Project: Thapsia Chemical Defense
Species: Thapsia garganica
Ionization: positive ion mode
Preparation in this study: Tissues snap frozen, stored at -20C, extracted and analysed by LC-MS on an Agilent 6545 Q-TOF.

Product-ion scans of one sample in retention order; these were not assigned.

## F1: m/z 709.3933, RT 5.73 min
59.0602;1%
153.1565;1%
385.1622;2%
597.4843;1%
656.4933;1%
709.3942;100%

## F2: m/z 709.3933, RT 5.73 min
134.9808;3%
323.1619;14%
325.2414;5%
365.2305;24%
385.1628;100%
386.1631;2%
709.3942;23%

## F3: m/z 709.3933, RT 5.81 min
41.0373;3%
67.0540;4%
71.0479;3%
79.0536;3%
95.0850;4%
97.1015;3%
133.0656;2%
134.9817;11%
149.1317;3%
161.0597;2%
161.1312;3%
193.0856;3%
216.1843;3%
269.2078;4%
297.1846;3%
323.1612;8%
325.2383;10%
341.1698;6%
365.2295;21%
366.2375;3%
385.0584;3%
385.1335;2%
385.1626;100%
385.2446;4%
455.1335;3%
665.3934;2%
709.3954;22%

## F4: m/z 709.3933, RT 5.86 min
341.1718;5%
597.4825;8%
665.4026;100%
666.4081;6%
709.3928;58%

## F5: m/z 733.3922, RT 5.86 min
102.0904;1%
248.0250;1%
345.1660;1%
359.1833;1%
385.1580;1%
385.1798;1%
516.4688;1%
552.2678;1%
565.3587;1%
568.2220;1%
570.5075;2%
571.5128;11%
576.5058;1%
596.2578;1%
621.4862;1%
688.4072;1%
689.4846;1%
733.3929;100%

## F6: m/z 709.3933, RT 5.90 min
341.1727;1%
665.4023;20%
666.4057;1%
709.3923;100%

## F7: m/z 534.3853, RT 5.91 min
57.0690;9%
58.0729;46%
67.0561;50%
96.0871;20%
96.0978;8%
109.0221;49%
109.0746;2%
223.1301;51%
224.1345;55%
224.1752;2%
224.2010;3%
282.0365;4%
282.9393;7%
311.2570;17%
334.2419;19%
473.3038;14%
488.3284;17%
505.6690;3%
519.2410;14%
519.2720;4%
534.3809;100%

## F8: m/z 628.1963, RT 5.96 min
73.0468;7%
149.0443;4%
223.0636;25%
266.9992;7%
281.0517;15%
297.0827;10%
341.0187;12%
355.0706;100%
356.0714;6%
371.1017;74%
372.1024;4%
429.0896;21%
430.0888;2%
445.1200;11%

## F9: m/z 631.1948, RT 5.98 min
73.0466;8%
149.0450;6%
167.0540;5%
223.0638;46%
224.0640;36%
225.0615;29%
226.0619;11%
266.9987;9%
267.9990;6%
268.9983;6%
281.0508;14%
282.0513;15%
283.0508;11%
284.0469;5%
297.0823;10%
298.0810;5%
299.0824;8%
300.0807;8%
341.0183;6%
342.0197;8%
343.0171;8%
344.0147;13%
355.0705;41%
356.0709;85%
357.0681;86%
358.0688;100%
359.0645;8%
371.1000;22%
372.1015;52%
373.1002;52%
374.1005;65%
430.0892;14%
431.0864;16%
432.0882;27%
447.1204;9%
448.1193;21%

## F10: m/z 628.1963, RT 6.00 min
73.0468;6%
149.0450;3%
223.0643;34%
267.0002;7%
281.0526;13%
297.0834;11%
341.0193;12%
355.0716;100%
356.0719;5%
371.1028;68%
372.1040;5%
429.0912;19%
445.1223;10%

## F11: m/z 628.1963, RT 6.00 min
45.0147;2%
73.0467;100%
147.0655;8%
149.0449;6%
207.0332;27%
223.0647;23%
265.0210;2%
267.0003;73%
268.0005;4%
281.0527;53%
282.0534;3%
324.9874;2%
341.0198;19%
355.0719;26%

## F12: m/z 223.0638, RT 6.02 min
44.9776;12%
45.0148;41%
45.0368;3%
45.0436;2%
59.0306;14%
73.0471;63%
74.0460;24%
74.0778;3%
115.0011;14%
117.0176;5%
118.9985;27%
119.1195;4%
133.0141;45%
162.9689;27%
164.9847;57%
165.0343;4%
176.9868;34%
177.0225;3%
189.9944;7%
191.0012;100%
192.0014;22%
192.0255;7%
193.0083;9%

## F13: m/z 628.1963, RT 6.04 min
45.0151;2%
73.0468;100%
73.0891;4%
147.0650;13%
149.0444;5%
207.0326;40%
208.0337;3%
223.0633;31%
248.9895;2%
265.0189;3%
266.9997;77%
268.0002;4%
281.0513;56%
282.0516;4%
324.9859;6%
326.9657;2%
339.0381;2%
341.0178;26%
355.0702;35%
429.0871;2%

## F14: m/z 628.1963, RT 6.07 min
73.0457;5%
133.0860;3%
149.0446;3%
207.0343;6%
223.0634;30%
224.0635;3%
267.0010;5%
281.0504;12%
297.0827;10%
298.0791;2%
341.0191;15%
342.0161;3%
355.0710;100%
355.1654;3%
356.0712;12%
371.1016;52%
372.1039;4%
415.0390;4%
429.0880;33%
445.1200;19%
503.1062;4%

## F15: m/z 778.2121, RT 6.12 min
73.0462;7%
207.0296;3%
223.0630;67%
223.1394;2%
224.0650;3%
266.9976;4%
281.0506;29%
282.0528;2%
297.0818;24%
298.0871;3%
299.0642;4%
341.0188;3%
342.0216;2%
355.0705;100%
356.0734;2%
371.1016;95%
371.1722;2%
371.1997;2%
372.1030;9%
429.0895;63%
429.9583;2%
430.0863;4%
430.4233;2%
445.1204;18%
447.1004;3%
503.1091;2%
521.1221;3%

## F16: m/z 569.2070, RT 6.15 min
89.9279;1%
127.1089;3%
181.0002;19%
181.0493;1%
210.0241;4%
226.0616;14%
226.1224;1%
255.1991;3%
356.8837;1%
373.2202;11%
373.3224;1%
419.9210;1%
455.3284;6%
565.5898;6%
565.6528;1%
569.2095;100%

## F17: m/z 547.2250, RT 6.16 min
149.0447;11%
223.0641;100%
223.1232;3%
224.0666;3%
233.0643;3%
233.1395;23%
253.0191;3%
267.0003;2%
267.0349;2%
297.0823;10%
307.1577;87%
307.2409;4%
308.1574;3%
309.0806;6%
323.0984;4%
355.0703;26%
365.1444;7%
371.1021;66%
372.1018;8%
381.1771;66%
382.1772;7%
439.1596;4%
455.1926;9%
513.1815;4%
529.2109;4%

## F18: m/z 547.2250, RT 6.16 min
73.0464;12%
121.0118;2%
149.0427;4%
157.1450;4%
177.0768;8%
179.0007;7%
193.0159;17%
194.0162;3%
207.0329;10%
223.0637;100%
223.1185;3%
233.1393;20%
235.0615;3%
253.0208;28%
254.0162;2%
266.9998;8%
267.0359;21%
281.0504;21%
297.0849;3%
307.1578;91%
307.2220;3%
308.1582;6%
309.0425;3%
309.0831;18%
323.0994;6%
341.0543;3%
355.0704;47%
356.0701;3%
371.1013;6%
381.1761;13%
383.1006;4%
439.1667;7%
513.1822;2%

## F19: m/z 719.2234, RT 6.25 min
73.0463;2%
73.0530;1%
79.0530;6%
79.0790;1%
151.0389;7%
151.0621;1%
165.0954;6%
171.9779;1%
195.0959;2%
219.0605;4%
222.2275;5%
223.0641;1%
227.0247;1%
277.1770;4%
281.0520;1%
313.0835;3%
347.2283;1%
359.2173;4%
368.2448;3%
403.0016;1%
430.0889;1%
561.3386;4%
567.3553;3%
590.1843;1%
599.5121;2%
600.3606;1%
607.4350;3%
644.2247;2%
655.4987;2%
673.6514;2%
674.2893;1%
701.2227;3%
701.3274;5%
716.0027;2%
716.3841;1%
719.2253;100%

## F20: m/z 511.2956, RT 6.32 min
44.0564;86%
45.0315;100%
45.0629;3%
89.0584;76%
245.0780;16%
511.2951;42%

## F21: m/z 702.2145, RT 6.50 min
45.0143;6%
45.0322;3%
60.0439;3%
73.0463;100%
73.0894;3%
74.0481;5%
147.0649;14%
149.0448;9%
165.1626;3%
207.0329;37%
221.0844;2%
223.0632;29%
265.0191;4%
266.9994;73%
267.9956;2%
281.0515;78%
282.0540;6%
324.9842;7%
339.0411;4%
341.0183;76%
355.0708;65%
355.1425;2%
356.0669;3%
378.2594;2%
399.0026;2%

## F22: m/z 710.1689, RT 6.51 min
85.0988;1%
134.9811;4%
186.2215;7%
344.3754;1%
487.2767;5%
487.3205;1%
536.6112;2%
585.6600;2%
620.3533;1%
677.9388;2%
705.4982;1%
706.5120;1%
708.3871;1%
710.1679;100%

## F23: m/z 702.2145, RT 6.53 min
45.0152;2%
46.0152;2%
73.0468;100%
73.0882;3%
89.0603;2%
147.0649;25%
149.0443;13%
207.0314;20%
223.0629;33%
266.9987;85%
267.0591;3%
267.9984;3%
268.9806;6%
281.0513;78%
282.0518;4%
324.9872;8%
341.0178;65%
342.0177;7%
355.0698;66%
356.0708;6%
384.9517;2%
429.0858;4%

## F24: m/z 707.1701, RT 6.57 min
131.1497;1%
258.3000;1%
356.0668;1%
358.0744;1%
360.0755;1%
372.0953;1%
372.1224;1%
469.2835;1%
548.7809;1%
549.4813;1%
551.3574;3%
595.4736;3%
703.3284;1%
703.3829;1%
704.7247;1%
705.5933;1%
707.1708;100%

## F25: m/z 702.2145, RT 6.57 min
101.0696;6%
223.0647;16%
223.2066;3%
224.0644;2%
281.0488;10%
297.0821;29%
315.0930;17%
355.0683;21%
355.4088;2%
371.1025;100%
371.1746;3%
371.2292;2%
371.2559;3%
371.3564;3%
371.8089;2%
415.0323;3%
429.0890;60%
429.1966;5%
430.0912;11%
431.0697;5%
445.1199;86%
445.2249;6%
446.1236;8%
491.9162;5%
503.2985;6%
519.1404;28%
573.4822;10%
651.1431;7%
667.1785;26%
667.5789;2%
668.1756;5%
697.9130;4%
698.9747;4%
702.2123;38%

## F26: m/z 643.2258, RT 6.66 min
75.0435;8%
135.1151;13%
195.0120;5%
207.0374;1%
240.2494;2%
271.9942;11%
331.0865;2%
331.1858;3%
405.7570;3%
625.4207;3%
636.4051;2%
639.7046;1%
640.2554;1%
641.2444;1%
643.2292;100%

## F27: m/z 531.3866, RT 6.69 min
193.0175;14%
193.0667;1%
349.1849;24%
349.3052;1%
423.0006;1%
423.0220;1%
500.4002;8%
500.4230;2%
528.2416;2%
531.3859;100%

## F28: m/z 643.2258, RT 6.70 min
74.0490;26%
74.0834;1%
79.0545;2%
180.9982;17%
181.0223;4%
181.0725;1%
284.1640;6%
309.1569;3%
322.1919;18%
322.2590;1%
363.8492;1%
461.2469;8%
461.2759;2%
461.3433;1%
463.9596;1%
483.2558;1%
621.6488;1%
643.2278;100%

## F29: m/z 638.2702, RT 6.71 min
147.0661;23%
223.0634;54%
266.9966;10%
281.0523;81%
281.1143;7%
307.1547;52%
309.0780;16%
309.1995;3%
323.0988;29%
341.0155;53%
341.0769;2%
342.0403;3%
354.8556;6%
355.0681;25%
356.0668;10%
369.4491;7%
371.0995;100%
371.1493;7%
371.1892;2%
383.1018;17%
397.1151;55%
397.1805;4%
429.0844;10%
439.1604;23%
439.2719;2%
440.7587;6%
440.7804;5%
445.1223;4%
455.1925;26%
455.3730;8%
499.1333;8%
527.3743;4%
530.1892;9%
537.3109;7%
543.8409;11%

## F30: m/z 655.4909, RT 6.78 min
73.0466;32%
73.0849;3%
95.0838;21%
95.1194;2%
105.0687;35%
105.1088;2%
109.1003;39%
207.1732;12%
281.0493;9%
281.0915;1%
288.3572;7%
301.2194;6%
338.2777;8%
375.2510;28%
375.3289;2%
462.9545;6%
651.4016;26%
651.4610;2%
651.5046;1%
655.4917;100%
